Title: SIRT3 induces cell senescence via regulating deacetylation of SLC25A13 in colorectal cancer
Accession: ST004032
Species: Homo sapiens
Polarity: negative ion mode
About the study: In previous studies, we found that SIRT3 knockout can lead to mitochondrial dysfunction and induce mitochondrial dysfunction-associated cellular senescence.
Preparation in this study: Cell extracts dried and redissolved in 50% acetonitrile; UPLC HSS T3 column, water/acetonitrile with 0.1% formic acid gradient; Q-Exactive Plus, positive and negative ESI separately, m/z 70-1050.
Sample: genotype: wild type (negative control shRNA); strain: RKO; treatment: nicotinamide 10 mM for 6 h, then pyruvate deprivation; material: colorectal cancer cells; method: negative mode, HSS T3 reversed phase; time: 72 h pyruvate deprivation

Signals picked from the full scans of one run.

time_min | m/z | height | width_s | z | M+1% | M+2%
11.10 | 562.2218 | 8.7e5 | 21 | 1 | 28 | -
11.10 | 470.2868 | 7.5e5 | 5 | - | - | -
11.10 | 925.6017 | 4.0e5 | 18 | 1 | 69 | -
11.10 | 484.2743 | 3.7e5 | 26 | - | - | -
11.10 | 899.5843 | 2.6e5 | 18 | - | - | -
11.10 | 213.0138 | 1.8e5 | 9 | - | - | -
11.10 | 546.2586 | 1.7e5 | 12 | - | - | -
11.11 | 286.1283 | 1.4e6 | 5 | 1 | 14 | -
11.11 | 422.2295 | 1.2e6 | 5 | - | - | -
11.11 | 554.2869 | 3.0e5 | 65 | - | - | -
11.11 | 529.2743 | 1.9e5 | 31 | - | - | -
11.13 | 99.0068 | 8.2e5 | 20 | - | - | -
11.13 | 468.2711 | 7.5e5 | 5 | - | - | -
11.13 | 135.8929 | 1.9e5 | 28 | - | - | -
11.14 | 166.0491 | 4.9e5 | 14 | - | - | -
11.14 | 445.1849 | 4.9e5 | 8 | - | - | -
11.14 | 490.3280 | 4.2e5 | 45 | - | - | -
11.14 | 193.0853 | 4.2e5 | 4 | - | - | -
11.14 | 791.5592 | 2.9e5 | 13 | - | - | -
11.14 | 612.3489 | 2.9e5 | 13 | - | - | -
11.14 | 206.0629 | 2.3e5 | 4 | - | - | -
11.14 | 538.3488 | 2.1e5 | 14 | - | - | -
11.16 | 983.6432 | 1.6e6 | 16 | 1 | 50 | -
11.16 | 491.1904 | 1.4e6 | 7 | 1 | 35 | -
11.16 | 787.5294 | 6.7e5 | 69 | - | - | -
11.16 | 836.5326 | 4.6e5 | 75 | - | - | -
11.16 | 775.5921 | 2.9e5 | 55 | - | - | -
11.16 | 89.5099 | 1.7e5 | 10 | - | - | -
11.18 | 509.2861 | 1.2e6 | 89 | - | - | -
11.18 | 506.2869 | 6.0e5 | 79 | - | - | -
11.18 | 528.2711 | 5.9e5 | 82 | - | - | -
11.18 | 331.2474 | 5.5e5 | 6 | - | - | -
11.18 | 448.3049 | 4.1e5 | 4 | - | - | -
11.18 | 555.2704 | 2.2e5 | 45 | - | - | -
11.19 | 473.1795 | 1.3e6 | 6 | 1 | 31 | -
11.19 | 811.5291 | 4.6e5 | 71 | - | - | -
11.19 | 465.3035 | 3.4e5 | 19 | - | - | -
11.19 | 752.5314 | 1.9e5 | 6 | - | - | -
11.19 | 349.2006 | 1.9e5 | 8 | - | - | -
11.19 | 718.5268 | 1.8e5 | 14 | - | - | -
11.19 | 107.0361 | 1.8e5 | 34 | - | - | -
11.19 | 92.2883 | 1.6e5 | 26 | - | - | -
11.21 | 446.2294 | 6.8e5 | 5 | - | - | -
11.21 | 511.3023 | 3.2e5 | 57 | - | - | -
11.21 | 846.5309 | 2.2e5 | 20 | - | - | -
11.21 | 559.3156 | 2.2e5 | 14 | - | - | -
11.21 | 999.6376 | 1.8e5 | 10 | - | - | -
11.23 | 241.1431 | 1.3e6 | 5 | - | - | -
11.23 | 282.2061 | 1.2e6 | 5 | 1 | 16 | -
11.23 | 617.3627 | 5.1e5 | 20 | - | - | -
11.23 | 197.1531 | 2.9e5 | 4 | - | - | -
11.23 | 857.6687 | 1.8e5 | 8 | - | - | -
11.23 | 715.2766 | 1.6e5 | 11 | - | - | -
11.23 | 113.9870 | 1.5e5 | 13 | - | - | -
11.24 | 534.2810 | 1.0e6 | 6 | 1 | 30 | -
11.24 | 639.2757 | 5.7e5 | 18 | - | - | -
11.24 | 496.2664 | 3.2e5 | 50 | - | - | -
11.24 | 815.5540 | 2.2e5 | 32 | - | - | -
11.24 | 750.5769 | 1.9e5 | 23 | - | - | -
11.26 | 214.1334 | 1.0e6 | 7 | - | - | -
11.26 | 227.1274 | 9.5e5 | 6 | - | - | -
11.26 | 96.8363 | 7.2e5 | 6 | - | - | -
11.26 | 321.1304 | 6.5e5 | 5 | - | - | -
11.26 | 299.1484 | 5.9e5 | 6 | - | - | -
11.26 | 610.3695 | 4.0e5 | 17 | - | - | -
11.26 | 507.2926 | 3.9e5 | 5 | - | - | -
11.26 | 604.3718 | 3.3e5 | 14 | - | - | -
11.26 | 673.3745 | 2.5e5 | 4 | - | - | -
11.26 | 736.5472 | 2.2e5 | 65 | - | - | -
11.26 | 716.2704 | 1.8e5 | 13 | - | - | -
11.26 | 83.0638 | 1.8e5 | 17 | - | - | -
11.26 | 859.5267 | 1.7e5 | 9 | - | - | -
11.27 | 491.1903 | 1.9e6 | 5 | 1 | 29 | -
11.27 | 313.2371 | 7.6e5 | 6 | - | - | -
11.27 | 558.3112 | 7.5e5 | 18 | - | - | -
11.27 | 566.3904 | 7.4e5 | 20 | - | - | -
11.27 | 774.4890 | 6.8e5 | 5 | 1 | 43 | -
11.27 | 714.2741 | 4.4e5 | 19 | - | - | -
11.27 | 351.2159 | 3.6e5 | 8 | - | - | -
11.27 | 566.4036 | 2.6e5 | 19 | - | - | -
11.27 | 856.6027 | 2.1e5 | 53 | - | - | -
11.27 | 814.5568 | 2.0e5 | 45 | - | - | -
11.27 | 838.5926 | 1.9e5 | 46 | - | - | -
11.27 | 624.3021 | 1.9e5 | 14 | - | - | -
11.29 | 720.5346 | 6.2e5 | 62 | - | - | -
11.29 | 281.2472 | 2.2e5 | 23 | - | - | -
11.29 | 640.2775 | 2.1e5 | 12 | - | - | -
11.29 | 565.9132 | 2.1e5 | 14 | - | - | -
11.29 | 113.0337 | 1.8e5 | 14 | - | - | -
11.29 | 105.0439 | 1.6e5 | 8 | - | - | -
11.31 | 583.3339 | 1.5e6 | 20 | 1 | 29 | -
11.31 | 616.3593 | 1.4e6 | 21 | - | - | -
11.31 | 552.2706 | 4.7e5 | 53 | - | - | -
11.31 | 738.5060 | 4.0e5 | 28 | - | - | -
11.31 | 814.5934 | 2.5e5 | 36 | - | - | -
11.31 | 526.3396 | 2.3e5 | 12 | - | - | -
11.31 | 605.3545 | 1.9e5 | 20 | - | - | -
11.32 | 556.3151 | 2.0e6 | 20 | - | - | -
11.32 | 638.2740 | 1.4e6 | 19 | - | - | -
11.32 | 829.5762 | 6.4e5 | 58 | - | - | -
11.32 | 497.3461 | 5.5e5 | 4 | - | - | -
11.32 | 604.3004 | 3.4e5 | 18 | - | - | -
11.32 | 582.3383 | 3.1e5 | 23 | - | - | -
11.32 | 141.5870 | 2.9e5 | 19 | - | - | -
11.32 | 572.2908 | 2.9e5 | 54 | - | - | -
11.32 | 601.3236 | 2.6e5 | 45 | - | - | -
11.32 | 724.5245 | 2.0e5 | 10 | - | - | -
11.32 | 666.2687 | 2.0e5 | 6 | - | - | -
11.32 | 92.2892 | 2.0e5 | 24 | - | - | -
11.32 | 86.3953 | 1.8e5 | 33 | - | - | -
11.32 | 618.3148 | 1.8e5 | 15 | - | - | -
11.32 | 495.2540 | 1.7e5 | 29 | - | - | -
11.34 | 353.0474 | 6.9e5 | 6 | - | - | -
11.34 | 187.1323 | 6.8e5 | 5 | - | - | -
11.34 | 855.6556 | 4.0e5 | 53 | - | - | -
11.34 | 833.6006 | 3.4e5 | 25 | - | - | -
11.34 | 453.1776 | 3.0e5 | 21 | - | - | -
11.34 | 494.3240 | 2.6e5 | 20 | - | - | -
11.34 | 259.1538 | 2.4e5 | 6 | - | - | -
11.34 | 702.3178 | 2.4e5 | 14 | - | - | -
11.34 | 211.1324 | 2.2e5 | 5 | - | - | -
11.34 | 848.4703 | 1.8e5 | 6 | - | - | -
11.34 | 812.5353 | 1.5e5 | 10 | - | - | -
11.35 | 789.5813 | 3.7e5 | 38 | - | - | -
11.35 | 283.1361 | 3.0e5 | 49 | - | - | -
11.35 | 821.5667 | 3.0e5 | 52 | - | - | -
11.35 | 829.6400 | 2.6e5 | 36 | - | - | -
11.35 | 172.0961 | 1.8e5 | 10 | - | - | -
11.35 | 313.1633 | 1.7e5 | 23 | - | - | -
11.37 | 496.3025 | 1.6e6 | 5 | 1 | 26 | -
11.37 | 597.3020 | 1.4e6 | 96 | - | - | -
11.37 | 828.5722 | 1.2e6 | 82 | - | - | -
11.37 | 197.0187 | 4.0e5 | 4 | - | - | -
11.37 | 435.2496 | 3.4e5 | 25 | - | - | -
11.37 | 257.1746 | 3.3e5 | 4 | - | - | -
11.37 | 89.5100 | 2.1e5 | 28 | - | - | -
11.37 | 329.2320 | 1.8e5 | 25 | - | - | -
11.39 | 775.5290 | 1.9e6 | 73 | - | - | -
11.39 | 790.5930 | 1.1e6 | 81 | - | - | -
11.39 | 763.5650 | 5.9e5 | 66 | - | - | -
11.39 | 415.3159 | 5.2e5 | 5 | - | - | -
11.39 | 586.3427 | 4.3e5 | 5 | - | - | -
11.39 | 560.2966 | 3.6e5 | 5 | - | - | -
11.39 | 452.3133 | 3.5e5 | 18 | - | - | -
11.39 | 872.5601 | 2.9e5 | 16 | - | - | -
11.39 | 667.1872 | 2.8e5 | 14 | - | - | -
11.39 | 520.2657 | 2.6e5 | 19 | - | - | -
11.39 | 117.0538 | 1.8e5 | 26 | - | - | -
11.39 | 865.4987 | 1.5e5 | 6 | - | - | -
11.40 | 287.2214 | 6.1e5 | 6 | - | - | -
11.40 | 225.1481 | 3.3e5 | 4 | - | - | -
11.40 | 327.1888 | 2.2e5 | 62 | - | - | -
11.40 | 269.1381 | 2.2e5 | 17 | - | - | -
11.40 | 89.9238 | 1.7e5 | 15 | - | - | -
11.40 | 130.0854 | 1.6e5 | 8 | - | - | -
11.42 | 225.0601 | 9.2e5 | 252 | - | - | -
11.42 | 569.3621 | 2.9e5 | 12 | - | - | -
11.42 | 584.2969 | 2.5e5 | 46 | - | - | -
11.42 | 475.2873 | 2.2e5 | 15 | - | - | -
11.42 | 518.2845 | 1.8e5 | 14 | - | - | -
11.42 | 134.0705 | 1.6e5 | 16 | - | - | -
11.44 | 788.5780 | 6.7e5 | 77 | - | - | -
11.44 | 394.2344 | 2.3e5 | 7 | - | - | -
11.44 | 584.3562 | 2.3e5 | 4 | - | - | -
11.44 | 199.0960 | 1.7e5 | 25 | - | - | -
11.44 | 873.5633 | 1.6e5 | 8 | - | - | -
11.44 | 328.2302 | 1.6e5 | 14 | - | - | -
11.45 | 749.5133 | 1.7e6 | 74 | - | - | -
11.45 | 96.8359 | 5.9e5 | 15 | - | - | -
11.45 | 305.2472 | 5.3e5 | 25 | - | - | -
11.45 | 510.2900 | 3.2e5 | 31 | - | - | -
11.45 | 818.5876 | 2.9e5 | 49 | - | - | -
11.45 | 733.5472 | 2.8e5 | 41 | - | - | -
11.45 | 793.5343 | 2.8e5 | 32 | - | - | -
11.45 | 723.4967 | 2.7e5 | 20 | - | - | -
11.45 | 564.3284 | 2.0e5 | 53 | - | - | -
11.45 | 792.5692 | 1.9e5 | 22 | - | - | -
11.45 | 112.0214 | 1.6e5 | 11 | - | - | -
11.45 | 819.5509 | 1.5e5 | 27 | - | - | -
11.47 | 794.5442 | 2.9e5 | 46 | - | - | -
11.47 | 760.5462 | 2.6e5 | 56 | - | - | -
11.47 | 876.5713 | 2.6e5 | 49 | - | - | -
11.47 | 494.2871 | 2.0e5 | 10 | - | - | -
11.47 | 104.0235 | 1.8e5 | 7 | - | - | -
11.47 | 792.6015 | 1.8e5 | 18 | - | - | -
11.47 | 497.2870 | 1.7e5 | 11 | - | - | -
11.47 | 152.0446 | 1.7e5 | 13 | - | - | -
11.47 | 198.0766 | 1.6e5 | 12 | - | - | -
11.47 | 90.0078 | 1.6e5 | 8 | - | - | -
11.47 | 622.3317 | 1.6e5 | 10 | - | - | -
11.47 | 592.3212 | 1.6e5 | 13 | - | - | -
11.48 | 800.5413 | 1.9e6 | 75 | - | - | -
11.48 | 251.1277 | 2.2e5 | 4 | - | - | -
11.48 | 687.5409 | 2.0e5 | 46 | - | - | -
11.48 | 507.2898 | 1.9e5 | 7 | - | - | -
11.48 | 856.6590 | 1.9e5 | 43 | - | - | -
11.48 | 353.2320 | 1.6e5 | 12 | - | - | -
11.50 | 750.5241 | 1.5e6 | 75 | - | - | -
11.50 | 826.5568 | 1.2e6 | 79 | 1 | 52 | -
11.50 | 772.5095 | 7.2e5 | 61 | - | - | -
